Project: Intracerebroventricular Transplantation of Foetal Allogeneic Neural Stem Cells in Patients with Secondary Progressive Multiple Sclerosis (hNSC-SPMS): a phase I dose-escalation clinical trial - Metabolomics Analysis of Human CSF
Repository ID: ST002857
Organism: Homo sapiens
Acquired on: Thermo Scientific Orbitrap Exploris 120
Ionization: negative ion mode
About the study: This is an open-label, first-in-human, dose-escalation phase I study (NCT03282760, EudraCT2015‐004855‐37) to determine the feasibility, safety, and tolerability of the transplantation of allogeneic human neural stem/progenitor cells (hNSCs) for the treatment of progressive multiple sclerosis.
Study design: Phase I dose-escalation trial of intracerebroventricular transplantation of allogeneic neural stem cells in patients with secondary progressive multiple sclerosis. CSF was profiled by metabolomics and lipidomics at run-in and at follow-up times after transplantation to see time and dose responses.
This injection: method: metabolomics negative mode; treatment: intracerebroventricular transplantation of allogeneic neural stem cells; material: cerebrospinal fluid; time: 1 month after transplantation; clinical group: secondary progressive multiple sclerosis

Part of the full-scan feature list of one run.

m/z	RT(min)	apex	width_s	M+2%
631.0785	3.14	8.0e5	2	65
275.0544	3.14	7.6e5	9	-
417.3406	3.14	6.0e5	8	-
313.1916	3.14	4.3e5	2	28
368.2656	3.14	3.2e5	9	-
658.0974	3.14	2.0e5	2	37
161.9136	3.14	1.7e5	10	-
169.8336	3.14	1.4e5	3	-
721.1283	3.14	1.2e5	2	79
393.2961	3.14	1.1e5	9	-
873.1426	3.14	1.1e5	2	66
485.2711	3.14	8.1e4	5	-
897.8134	3.14	7.0e4	2	-
448.0639	3.14	6.1e4	4	-
511.4733	3.14	8.7e5	1	-
533.4552	3.14	6.8e5	2	-
729.6256	3.14	6.6e5	2	15
277.0514	3.14	2.5e5	9	-
717.3561	3.14	1.4e5	2	-
663.5059	3.14	1.3e5	2	-
301.2383	3.14	1.1e5	1	-
613.5594	3.14	1.0e5	2	-
807.6028	3.14	9.9e4	2	-
130.9573	3.14	8.7e4	8	-
276.0538	3.14	7.7e4	5	-
367.2698	3.14	6.8e4	9	-
495.3180	3.14	4.3e5	2	-
561.4375	3.14	2.3e5	2	-
323.2204	3.14	1.4e5	2	-
291.2096	3.14	1.3e5	2	-
789.5920	3.14	9.9e4	2	-
340.2105	3.14	9.6e4	2	-
898.8161	3.14	8.4e4	2	-
927.3397	3.15	3.3e5	2	57
93.0206	3.15	1.5e5	2	-
881.0830	3.15	1.1e5	2	77
919.0571	3.15	7.6e4	2	-
792.0335	3.15	1.2e5	1	-
917.0595	3.15	6.9e4	4	-
954.1231	3.15	6.4e4	4	-
112.0153	3.15	6.2e4	11	-
731.1209	3.16	9.4e5	2	46
789.0354	3.16	4.2e5	2	66
717.1053	3.16	1.9e5	2	41
395.1507	3.16	1.1e5	3	-
533.1836	3.16	6.5e4	1	-
895.1547	3.16	4.0e5	3	-
242.1762	3.16	1.9e5	2	-
929.1327	3.17	5.0e5	3	108
157.1234	3.17	1.6e5	2	-
956.1510	3.17	1.6e5	3	72
934.1290	3.17	1.1e5	4	-
647.1275	3.17	6.8e4	2	-
117.0557	3.17	6.4e4	9	-
103.0401	3.17	1.4e5	3	-
110.9758	3.17	7.8e4	5	-
595.1561	3.18	1.4e6	3	30
221.1215	3.18	7.5e5	11	-
126.9646	3.18	6.6e5	4	-
341.1740	3.18	4.1e5	10	-
343.1710	3.18	1.6e5	9	-
425.1854	3.18	1.3e5	3	-
171.1027	3.18	7.6e4	5	-
445.0848	3.18	1.2e6	4	18
534.4095	3.18	5.2e5	5	-
126.9050	3.18	4.8e5	2	-
598.1308	3.18	4.7e5	3	30
575.1052	3.18	3.5e5	4	-
581.1404	3.18	2.2e5	3	-
337.3113	3.18	1.3e5	2	-
248.5817	3.18	1.0e5	5	-
132.9002	3.18	9.7e4	2	-
126.9359	3.18	9.0e4	10	-
142.0203	3.18	6.8e4	5	-
377.2903	3.18	6.2e4	2	-
366.2686	3.18	7.7e5	10	-
377.2365	3.18	2.7e5	2	-
655.0686	3.18	1.5e5	2	-
537.3835	3.18	7.8e4	4	-
521.3336	3.18	6.7e4	2	-
611.5441	3.19	4.9e5	2	-
745.1184	3.19	3.6e5	2	46
68.9958	3.19	3.4e5	15	-
781.0948	3.19	3.1e5	2	74
595.1018	3.19	2.8e5	2	42
363.2517	3.19	2.2e5	2	-
656.0693	3.19	1.1e5	1	-
755.6409	3.19	1.0e5	2	-
808.1139	3.19	1.0e5	2	-
339.2070	3.19	8.5e4	2	-
372.0653	3.19	6.7e4	4	-
474.3883	3.19	6.6e4	4	-
306.2011	3.19	6.9e4	5	-
631.0784	3.20	7.6e5	2	52
373.0452	3.20	7.1e5	5	-
126.9646	3.20	6.0e5	1	-
812.1426	3.20	1.3e5	3	-
655.1229	3.21	5.3e5	2	32
685.1155	3.21	2.0e5	3	53
885.1126	3.21	1.0e5	1	-
859.0911	3.21	4.0e5	1	37
857.0931	3.21	3.9e5	2	-
858.0935	3.21	3.5e5	1	-
884.1123	3.21	1.2e5	1	-
658.1387	3.22	1.4e5	4	-
801.1076	3.22	7.4e4	2	-
587.3394	3.23	5.4e5	3	-
583.2563	3.23	2.4e5	2	-
614.5443	3.23	1.8e5	2	-
653.4587	3.23	1.5e5	3	-
569.3286	3.23	1.0e5	3	-
172.9579	3.23	9.1e4	3	-
732.1356	3.23	7.6e4	3	-
114.9344	3.23	1.1e6	1	-
400.3069	3.23	5.7e5	2	-
677.5496	3.23	3.9e5	3	-
639.5570	3.23	2.4e5	2	-
570.3312	3.23	8.0e4	2	-
534.3543	3.23	6.6e4	5	-
284.2676	3.23	6.6e4	13	-
126.9647	3.24	8.3e5	7	-
525.0761	3.24	6.1e5	2	-
725.1246	3.24	9.6e4	1	-
599.0600	3.24	6.9e4	2	-
731.0666	3.24	7.8e5	2	44
509.0643	3.24	3.3e5	2	-
613.5414	3.24	3.2e5	2	-
657.1385	3.24	2.4e5	2	-
93.0207	3.24	1.8e5	7	-
539.0936	3.24	1.5e5	2	-
680.5497	3.24	1.2e5	1	-
437.0247	3.24	1.0e5	1	-
603.0862	3.24	8.4e4	2	-
477.2890	3.24	7.4e4	2	-
755.5269	3.24	6.7e4	4	-
457.2263	3.25	6.1e5	2	-
729.0690	3.25	5.8e5	2	-
377.0038	3.25	5.8e5	2	16
731.1208	3.25	2.7e5	1	36
589.3356	3.25	2.3e5	3	-
567.0883	3.25	1.5e5	1	-
679.5466	3.25	1.4e5	3	-
146.0346	3.25	1.1e5	2	-
789.0356	3.25	3.2e5	2	-
790.0362	3.25	2.7e5	1	-
688.1682	3.25	2.3e5	3	-
614.3584	3.25	1.6e5	2	-
174.8872	3.25	1.6e5	4	-
599.1174	3.25	1.3e5	3	-
743.1936	3.25	1.2e5	4	-
823.1146	3.25	1.1e5	2	-
705.0972	3.25	1.0e5	2	-
444.2453	3.25	8.7e4	3	-
669.2985	3.25	7.9e4	11	-
137.8919	3.25	6.9e4	2	-
752.1618	3.25	6.4e4	2	-
261.9846	3.26	1.2e5	6	-
201.9574	3.26	9.3e4	2	-
653.1436	3.27	1.4e6	4	37
639.1280	3.27	2.3e5	3	-
636.1283	3.27	9.5e4	2	-
875.1431	3.27	6.7e4	2	-
857.0930	3.27	5.3e5	2	94
802.1092	3.27	1.8e5	2	-
167.0376	3.27	3.5e5	1	-
598.1159	3.28	4.5e5	3	-
92.0214	3.28	3.3e5	1	-
74.9904	3.28	2.6e5	2	-
821.1165	3.28	2.2e5	4	-
801.1082	3.28	1.6e5	2	-
417.3408	3.28	1.5e5	2	-
881.0834	3.28	1.1e5	1	-
803.1061	3.29	6.1e5	4	52
161.9136	3.29	2.1e5	5	-
519.3904	3.29	1.6e5	2	-
956.1514	3.29	4.1e5	3	72
337.2359	3.29	9.9e4	1	-
387.0972	3.30	7.5e5	2	-
299.0987	3.30	5.1e5	2	-
299.0265	3.30	4.0e5	2	-
533.3519	3.30	2.4e5	2	-
579.0703	3.30	2.3e5	3	-
173.0252	3.30	2.0e5	2	-
641.1072	3.30	1.9e5	2	-
226.0616	3.30	1.8e5	3	-
146.9660	3.30	1.7e5	2	-
659.0982	3.30	1.4e5	4	-
112.9993	3.30	1.1e5	2	-
74.9908	3.30	1.2e6	2	-
118.9269	3.30	1.2e6	18	-
275.0544	3.30	1.1e6	2	-
150.0091	3.30	7.4e5	2	-
93.0013	3.30	5.9e5	2	-
669.1751	3.30	5.8e5	2	-
277.0513	3.30	5.6e5	2	-
593.3733	3.30	3.1e5	2	-
652.1594	3.30	2.4e5	3	-
116.9725	3.30	2.3e5	2	-
99.9257	3.30	2.3e5	3	-
243.0534	3.30	2.2e5	2	-
351.2517	3.30	2.2e5	2	-
301.0411	3.30	1.9e5	2	-
103.0037	3.30	1.7e5	5	-
127.0013	3.30	1.6e5	3	-
667.1410	3.30	1.5e5	3	-
959.1505	3.30	1.5e5	4	-
702.5976	3.30	1.4e5	2	-
317.0549	3.30	1.4e5	2	-
276.0538	3.30	1.3e5	1	-
633.0752	3.31	8.9e5	4	-
134.8648	3.31	7.3e5	26	-
669.1205	3.31	6.5e5	2	28
447.0646	3.31	6.3e5	2	23
119.9470	3.31	5.7e5	2	-
534.4093	3.31	5.6e5	2	-
121.9440	3.31	3.3e5	1	-
92.9280	3.31	3.2e5	2	-
94.9251	3.31	2.6e5	4	-
365.1641	3.31	2.5e5	2	-
735.1441	3.31	2.0e5	2	-
143.9914	3.31	1.9e5	2	-
822.1671	3.31	1.7e5	2	-
318.0714	3.31	1.4e5	2	-
359.0841	3.31	1.4e5	2	-
799.1438	3.31	1.3e5	2	-
269.2486	3.31	4.7e5	4	-
795.1470	3.31	4.6e5	2	86
523.0622	3.31	3.7e5	2	-
136.8631	3.31	3.6e5	4	-
582.1412	3.31	2.9e5	2	-
512.3614	3.31	2.8e5	2	-
686.1163	3.31	2.6e5	1	-
599.5440	3.31	2.4e5	2	-
419.1516	3.31	2.4e5	3	-
536.3810	3.31	1.6e5	3	-
508.1031	3.31	1.1e5	2	-
433.0665	3.32	3.9e5	2	-
685.1152	3.32	3.0e5	2	-
951.1250	3.32	2.3e5	3	-
721.0923	3.32	2.2e5	2	-
449.0779	3.32	9.5e5	2	-
519.1036	3.32	4.2e5	2	-
463.0957	3.32	3.4e5	2	-
527.0881	3.32	2.8e5	1	-
135.9710	3.32	1.8e5	20	-
301.0058	3.32	7.4e5	2	-
581.1402	3.32	6.0e5	2	-
120.0316	3.32	3.6e5	8	-
952.1264	3.33	2.2e5	2	-
256.8463	3.33	8.8e4	2	-
159.9424	3.33	8.0e4	2	-
133.9918	3.33	6.9e4	1	-
595.1018	3.33	1.2e6	2	26
216.8538	3.33	4.4e5	1	-
634.0760	3.33	4.0e5	4	-
875.1609	3.33	3.7e5	7	-
658.0973	3.33	3.4e5	4	-
660.0949	3.33	1.2e5	2	-
423.0742	3.33	1.1e5	2	-
954.1237	3.33	1.1e5	6	-
160.9375	3.33	9.0e4	2	-
136.8917	3.34	6.3e5	1	-
824.1452	3.34	5.1e5	2	52
375.2935	3.34	5.0e5	2	-
365.2464	3.34	3.1e5	2	-
391.3058	3.34	2.3e5	3	-
391.3145	3.34	2.1e5	2	-
93.0206	3.34	1.6e5	5	-
118.9695	3.34	1.2e5	1	-
281.2486	3.34	1.1e5	5	-
129.0557	3.34	8.1e4	2	-
279.1637	3.34	6.9e4	2	-
761.1498	3.34	6.3e4	1	-
511.3586	3.34	7.3e5	2	-
326.1878	3.34	1.3e5	8	-
172.9579	3.34	1.2e5	1	-
293.1791	3.34	9.0e4	1	-
441.2629	3.34	8.1e4	1	-
277.1844	3.34	6.4e4	1	-
198.9316	3.34	6.3e4	2	-
477.2890	3.35	2.5e5	3	-
680.5493	3.35	1.2e5	3	-
534.3543	3.35	1.1e5	4	-
627.5572	3.35	2.4e5	2	-
583.1005	3.35	1.7e5	2	-
519.3909	3.35	1.2e5	4	-
639.5568	3.35	8.9e4	3	-
654.4605	3.35	7.4e4	2	-
507.3693	3.35	7.1e4	2	-
561.3647	3.35	6.8e4	3	-
400.3069	3.36	1.0e6	3	-
473.3852	3.36	3.1e5	3	-
641.5729	3.36	2.2e5	2	-
683.5830	3.36	2.0e5	2	-
617.4821	3.36	1.9e5	2	-
365.1641	3.36	1.6e5	3	-
594.3754	3.36	8.6e4	3	-
283.2642	3.36	1.0e6	2	-
815.1786	3.36	4.7e5	4	43
613.5415	3.36	3.4e5	3	-
804.1606	3.36	1.3e5	2	-
873.6494	3.36	1.2e5	1	-
253.2173	3.36	1.1e5	4	-
611.3836	3.36	1.1e5	3	-
831.6927	3.36	8.9e4	2	-
611.5258	3.36	8.5e4	2	-
103.0401	3.36	7.3e4	2	-
163.0400	3.36	6.4e4	4	-
653.0892	3.36	1.1e5	6	-
729.5532	3.36	9.3e4	1	-
78.9189	3.37	5.5e5	16	-
420.2964	3.37	1.1e5	2	-
66.0098	3.37	1.5e5	19	-
149.0608	3.37	9.1e4	4	-
821.1164	3.38	6.9e5	2	65
587.3392	3.38	6.2e5	2	52
80.9169	3.38	5.8e5	17	-
677.5497	3.38	5.2e5	2	34
443.2420	3.38	3.5e5	5	-
822.1660	3.38	3.3e5	1	54
371.0657	3.38	3.0e5	2	-
701.5941	3.38	2.8e5	3	-
884.1125	3.38	1.9e5	1	42
653.4590	3.38	1.6e5	2	-
569.3286	3.38	1.6e5	2	-
445.2387	3.38	1.6e5	2	-
655.4214	3.38	1.4e5	1	-
455.2316	3.38	1.4e5	2	-
731.0667	3.38	1.4e5	3	67
441.2630	3.38	1.1e5	1	-
803.1604	3.38	8.7e4	7	-
293.1793	3.38	8.6e4	4	-
121.0295	3.38	7.2e4	4	-
732.1761	3.38	6.8e4	3	-
655.4559	3.38	6.8e4	3	-
731.4368	3.38	6.7e4	2	-
795.1471	3.38	1.0e6	2	87
859.0907	3.38	5.3e5	1	31
857.0927	3.38	4.5e5	2	-
858.0931	3.38	4.3e5	1	-
365.2464	3.38	3.4e5	17	-
730.1789	3.38	2.3e5	3	-
611.1330	3.38	1.7e5	3	-
575.1063	3.38	1.3e5	2	-
375.2753	3.38	1.2e5	2	-
340.2032	3.38	9.3e4	8	-
597.1000	3.38	6.9e4	2	-
279.1636	3.38	6.3e4	14	-
755.5265	3.38	6.2e4	3	-
746.1682	3.39	5.1e5	3	-
876.1590	3.39	1.7e5	7	-
735.1441	3.39	7.5e4	2	-
465.3069	3.39	6.1e4	4	-
93.0206	3.39	1.5e5	3	-
180.0336	3.39	1.1e5	4	-
631.0784	3.39	1.1e5	1	-
668.1420	3.39	1.0e5	4	-
729.1779	3.40	3.3e5	4	-
612.1334	3.40	9.3e4	4	-
654.0743	3.40	7.4e4	2	-
159.9424	3.40	6.1e4	2	-
248.0800	3.41	2.9e5	13	-
951.1249	3.41	2.4e5	3	-
731.1761	3.41	1.5e5	2	-
750.1326	3.41	8.7e4	7	-
875.1053	3.41	6.2e4	2	-
269.2486	3.42	3.1e5	2	-
861.0742	3.43	3.3e5	3	57
871.1102	3.43	1.2e5	4	-
825.1423	3.43	9.6e4	3	62
160.9374	3.43	8.6e4	4	-
110.9758	3.43	6.5e4	6	-
118.0159	3.44	1.0e5	15	-
929.1327	3.44	1.1e6	6	89
611.0968	3.44	1.2e5	2	-
737.1232	3.44	1.2e5	3	76
872.1087	3.45	1.1e5	5	-
248.5817	3.45	9.2e4	13	-
836.1325	3.45	8.5e4	3	-
519.1036	3.45	8.4e5	2	26
803.1061	3.45	8.4e5	3	-
155.0018	3.45	4.2e5	6	-
555.0803	3.45	2.1e5	2	63
873.1075	3.45	1.2e5	4	-
731.0671	3.45	1.1e5	3	-
835.1315	3.45	9.2e4	3	-
807.0999	3.45	8.1e4	2	-
366.2211	3.45	7.3e4	2	-
349.0552	3.45	6.3e4	2	-
579.1248	3.45	5.2e5	2	26
857.0926	3.45	3.2e5	2	79
447.0641	3.45	2.1e5	3	-
822.1165	3.45	1.7e5	3	-
667.1412	3.45	1.6e5	6	-
201.9061	3.45	1.5e5	15	-
190.8847	3.45	7.2e4	11	-
475.1318	3.46	2.3e5	2	-
403.0922	3.46	1.7e5	2	-
535.1529	3.46	1.3e5	2	-
511.1084	3.46	1.3e5	2	-
